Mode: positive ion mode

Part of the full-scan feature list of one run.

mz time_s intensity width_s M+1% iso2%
366.969 70 2.7e1 14 - -
178.036 73 2.8e1 10 - -
271.970 74 2.8e1 22 - -
141.958 77 7.7e1 16 - -
142.990 78 4.1e1 8 - -
297.078 78 3.5e1 9 - -
281.051 78 2.9e1 19 - -
118.086 79 1.0e2 8 - -
158.962 79 4.5e1 9 - -
479.959 80 8.1e1 3 - -
297.081 80 5.1e1 38 - -
130.085 81 3.5e2 4 - -
186.978 81 6.1e1 17 - -
158.960 83 6.3e1 14 - -
231.970 83 3.1e1 9 - -
169.034 84 4.8e1 4 - -
142.988 85 4.8e1 18 - -
114.959 85 3.4e1 14 - -
117.963 85 3.0e1 15 - -
140.994 86 9.6e1 135 - -
308.085 88 1.6e3 6 31 18
157.975 88 1.9e2 5 - -
150.056 88 5.1e1 4 - -
179.047 89 1.6e2 5 - -
233.058 89 4.1e1 4 - -
289.978 90 6.9e1 5 - -
476.000 91 5.5e1 7 - -
438.047 91 4.5e1 6 - -
467.967 91 3.6e1 5 - -
292.985 91 2.8e1 6 - -
493.971 92 5.4e2 5 - -
196.045 92 4.7e2 5 8 -
358.097 92 4.1e2 4 - -
495.968 92 3.0e2 6 22 -
411.006 92 1.3e2 6 24 -
146.063 92 9.1e1 7 - -
251.965 92 5.0e1 5 - -
532.973 92 3.4e1 6 - -
414.018 93 4.7e1 7 - -
182.963 95 2.8e1 9 - -
186.972 96 7.4e1 9 - -
158.963 96 6.6e1 16 - -
130.048 99 3.4e1 8 - -
117.960 99 3.0e1 15 - -
254.989 100 3.9e2 7 9 -
228.966 100 1.0e2 8 - -
231.973 100 4.0e1 13 - -
213.963 101 3.7e2 7 - -
256.976 101 2.9e2 8 - -
217.955 101 2.9e1 7 - -
224.971 101 2.6e1 7 - -
215.958 102 1.8e2 8 - -
326.963 102 1.6e2 6 - -
169.974 102 4.2e1 6 - -
229.972 102 2.6e1 7 - -
211.961 103 6.1e1 9 - -
142.992 106 4.2e1 21 - -
281.052 106 2.6e1 9 - -
143.959 107 3.1e2 105 - -
145.954 107 1.4e2 105 - -
141.961 107 9.4e1 7 - -
114.959 107 3.4e1 23 - -
101.965 108 8.3e1 80 - -
139.988 108 4.6e1 49 - -
184.985 110 1.2e2 102 - -
182.962 110 3.2e1 13 - -
154.966 112 3.8e1 54 - -
140.953 113 3.2e1 16 - -
182.080 114 1.8e2 4 - -
101.022 115 7.1e1 5 - -
125.968 117 2.6e1 13 - -
132.100 118 2.6e2 3 - -
139.984 119 4.7e1 7 - -
507.990 120 1.6e2 4 - -
509.984 120 8.5e1 4 - -
192.050 120 6.5e1 4 - -
372.113 120 5.4e1 5 - -
160.077 120 3.9e1 4 - -
132.100 123 3.4e2 4 - -
186.970 134 8.5e1 16 - -
154.966 134 4.8e1 33 - -
142.990 138 4.2e1 42 - -
297.081 138 3.2e1 51 - -
133.974 139 2.8e1 20 - -
114.962 140 3.0e1 15 - -
137.964 141 3.9e1 63 - -
100.012 141 3.7e1 29 - -
146.063 144 1.0e2 5 - -
130.967 145 2.8e1 42 - -
380.837 146 2.7e1 32 - -
138.975 149 4.7e1 11 - -
120.079 154 3.5e2 3 - -
240.048 155 5.2e2 3 - -
182.963 155 3.3e1 40 - -
128.952 156 2.8e1 16 - -
146.080 161 6.7e1 3 - -
128.955 161 2.6e1 6 - -
142.991 167 2.9e1 5 - -
182.959 169 3.1e1 10 - -
154.967 170 4.8e1 114 - -
